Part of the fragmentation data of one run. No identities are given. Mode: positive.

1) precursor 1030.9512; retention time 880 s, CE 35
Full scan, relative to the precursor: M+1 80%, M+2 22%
103.9128|39,115.9769|37,135.1483|40,143.0134|43,146.8280|52
165.0907|287,166.0942|70,172.2143|44,467.7007|56,498.5404|67
542.1962|58,602.5870|419,603.5901|999,604.5932|784

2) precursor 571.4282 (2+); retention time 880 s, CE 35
133.0856|596,134.0888|113,173.4612|999,177.1119|253,371.2274|120
372.2305|163,373.2322|186,411.6799|88,554.3505|123,555.4344|205
573.3629|525,573.5074|97,862.6578|94,1036.4102|83

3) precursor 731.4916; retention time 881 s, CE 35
89.0599|999,118.0768|404,133.0867|727,234.0700|444,313.9108|444
315.9167|461,331.7652|504

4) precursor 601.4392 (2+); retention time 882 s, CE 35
133.0856|495,173.4553|596,173.4649|999,177.1119|158,249.2055|96
272.9565|98,345.1607|101,416.2570|182,417.2597|162,553.8072|110
564.9859|99,584.7247|99,606.9617|106,899.5120|101

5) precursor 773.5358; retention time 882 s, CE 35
89.0593|37,111.0913|999,133.0856|45,134.0885|43,177.1112|57
221.8141|52,258.8387|52,699.2969|63,756.5950|81

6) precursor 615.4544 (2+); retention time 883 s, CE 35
133.0855|303,147.3541|414,147.3646|289,147.3743|263,147.3835|198
158.9410|165,173.4592|999,252.4376|160,567.2938|159,617.4054|446
617.5725|202,617.8956|178,772.6018|156,908.4339|167

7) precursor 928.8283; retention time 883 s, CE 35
97.8531|428,98.0265|395,107.1234|491,140.0346|579,193.0400|679
254.0199|695,266.7473|726,274.9745|740,351.6939|747,554.5716|834
618.2544|999

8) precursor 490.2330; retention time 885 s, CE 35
85.0053|320,89.0597|593,109.9081|301,150.0104|310,162.0501|378
174.7918|312,209.1015|472,285.0108|578,352.2852|346,355.0697|999

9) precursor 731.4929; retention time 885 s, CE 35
89.0600|999,112.0590|582,123.8878|563,133.0863|743,206.8965|553
207.2027|624,251.2631|511,308.1372|678,581.6335|617,612.0347|553

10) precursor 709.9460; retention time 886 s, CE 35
89.0601|332,133.0864|240,327.0799|290,328.0826|138,383.1429|238
384.1462|324,439.2062|311,440.2100|525,495.2697|318,496.2733|999
552.3359|545,608.3981|746,664.4614|879,665.4664|142

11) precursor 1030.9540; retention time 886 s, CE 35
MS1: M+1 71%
113.8486|78,143.8447|83,165.0907|221,234.8019|115,243.9928|102
273.9972|109,312.7668|138,468.0763|111,602.5868|930,603.5898|999
816.2007|115,977.7716|126

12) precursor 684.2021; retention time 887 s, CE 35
89.0595|999,124.9783|384,133.0856|786,263.1107|424,429.0884|919
555.6168|455,598.9225|462,621.1528|484,635.3440|427

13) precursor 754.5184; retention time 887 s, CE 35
111.9873|503,133.0859|900,156.9530|657,194.8583|706,231.2086|760
243.2736|711,364.3754|812,368.7154|999,510.1019|805,512.0536|766
536.0753|799,545.4846|871,632.0186|871,672.4883|914

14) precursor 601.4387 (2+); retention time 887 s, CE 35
133.0855|529,147.3398|181,147.3493|257,147.3589|518,147.3684|288
173.4544|188,173.4636|999,177.1118|317,294.9114|174,416.2580|226
417.2581|211,770.5347|220,882.0821|207,910.6506|173

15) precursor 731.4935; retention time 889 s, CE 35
89.0195|450,89.0600|999,133.0862|636,137.8997|538,149.1712|470
242.8242|534,306.3441|463,315.2446|624,316.2975|497,402.7993|515
528.0136|495,731.5017|735

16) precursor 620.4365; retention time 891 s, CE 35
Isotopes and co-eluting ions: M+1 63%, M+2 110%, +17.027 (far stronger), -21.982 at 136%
89.0594|512,133.0856|378,147.0801|179,149.9214|166,177.1123|155
227.1994|210,233.1895|206,273.0671|150,277.2157|503,392.7462|162
404.2937|174,568.2745|155,603.4119|489,620.4392|999

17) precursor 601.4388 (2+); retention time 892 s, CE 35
133.0855|295,173.4585|999,173.4679|146,222.5383|60,398.6768|75
416.2549|101,417.2596|119,538.1674|76,543.2690|68,585.4485|111
603.3671|107,739.6458|97,740.1943|78,1008.9979|84

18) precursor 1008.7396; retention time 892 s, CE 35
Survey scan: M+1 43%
119.8989|570,134.0882|713,152.1728|639,158.1863|772,173.7974|725
199.1651|890,286.8210|999,379.3698|979

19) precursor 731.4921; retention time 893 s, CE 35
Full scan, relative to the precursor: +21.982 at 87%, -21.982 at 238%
89.0601|864,133.0864|999,207.8147|585,223.1960|534,278.1125|581
614.6692|474,619.1194|504

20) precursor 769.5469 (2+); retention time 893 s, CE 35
133.0856|827,173.4545|263,173.4639|999,175.0957|130,177.1116|394
221.1380|106,309.1896|109,341.3402|111,714.2679|89,761.0327|191
761.5345|149,769.5451|180,1345.9489|125,1376.9678|94

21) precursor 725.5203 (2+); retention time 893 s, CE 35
133.0856|689,134.0889|91,173.4570|999,173.4667|435,177.1121|218
178.1151|114,199.6266|107,221.1379|270,271.8681|93,341.3393|124
377.6206|127,455.8360|95,475.3657|107,829.5155|99

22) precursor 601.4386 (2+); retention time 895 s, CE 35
133.0855|533,173.4603|999,177.1114|346,206.9357|101,231.5715|98
236.3729|101,241.4228|108,252.7464|104,384.5853|121,416.2558|130
417.2580|201,609.6596|106,810.1601|120,902.0181|133

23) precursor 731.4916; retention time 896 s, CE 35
89.0600|999,108.9179|381,119.0109|314,152.1144|345,187.0796|391
191.1054|349,291.2798|364,340.1396|442,398.0048|400,455.9125|378
529.1799|386,699.4863|356,727.6104|436

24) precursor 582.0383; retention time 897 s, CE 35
89.0595|999,129.0969|734,133.0858|670,216.7731|647,256.9130|639
320.2655|710,407.3858|679

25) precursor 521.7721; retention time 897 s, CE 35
89.0595|999,92.9504|720,140.8957|713,154.0903|654,179.8680|632
332.3774|726,336.1211|699,388.3490|694

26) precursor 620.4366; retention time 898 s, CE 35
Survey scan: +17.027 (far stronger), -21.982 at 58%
89.0594|443,133.0856|280,138.9946|192,227.1999|331,233.1902|224
277.2171|366,603.4094|468,606.1927|212,620.4412|999

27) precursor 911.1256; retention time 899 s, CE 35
101.0483|453,115.8754|656,172.9260|775,248.1526|929,340.3038|999
342.2532|782,418.8685|898,545.4508|950,594.4972|896,719.5630|926

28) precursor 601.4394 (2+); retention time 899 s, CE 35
133.0856|806,173.4561|999,173.4659|884,176.7839|177,177.1119|336
178.1150|205,199.1252|190,221.6397|179,380.1895|188,417.2596|243
593.9281|283,883.9017|219,1048.1248|179,1198.5238|205

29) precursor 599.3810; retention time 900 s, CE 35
89.0595|999,97.9519|298,133.0857|568,197.1164|302,336.7433|291
377.2659|317,530.7519|332,597.5485|433

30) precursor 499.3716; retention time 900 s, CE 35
89.0595|999,105.0697|696,124.0748|438,133.0851|490,168.9786|429
245.9851|430,249.1742|403,249.8027|423,302.9471|425,386.0203|522
429.2427|476

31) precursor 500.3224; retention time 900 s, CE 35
89.0595|116,117.0908|129,133.0858|116,159.2022|72,167.0729|86
256.7328|79,274.7457|89,342.6580|99,482.3120|156,500.3223|999

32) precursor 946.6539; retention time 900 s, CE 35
130.9268|543,133.0854|615,135.8422|614,224.2706|658,234.9263|612
261.8009|708,276.2260|705,425.9530|766,442.8380|800,647.6367|999
756.0531|849

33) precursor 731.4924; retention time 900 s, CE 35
89.0597|983,133.0863|999,381.7732|481,631.0496|583,686.6284|538

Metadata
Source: Homo sapiens
Acquired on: Obitrap ID-X Tribrid
Study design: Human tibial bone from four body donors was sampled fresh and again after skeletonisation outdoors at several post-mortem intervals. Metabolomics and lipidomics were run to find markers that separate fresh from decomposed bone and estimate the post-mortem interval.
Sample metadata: clinical group: deceased body donor; time: 2-10 days (fresh, pre-placement); method: reversed-phase C18, positive ESI, lipidomics; decomposition stage: Fresh; material: tibial bone
Data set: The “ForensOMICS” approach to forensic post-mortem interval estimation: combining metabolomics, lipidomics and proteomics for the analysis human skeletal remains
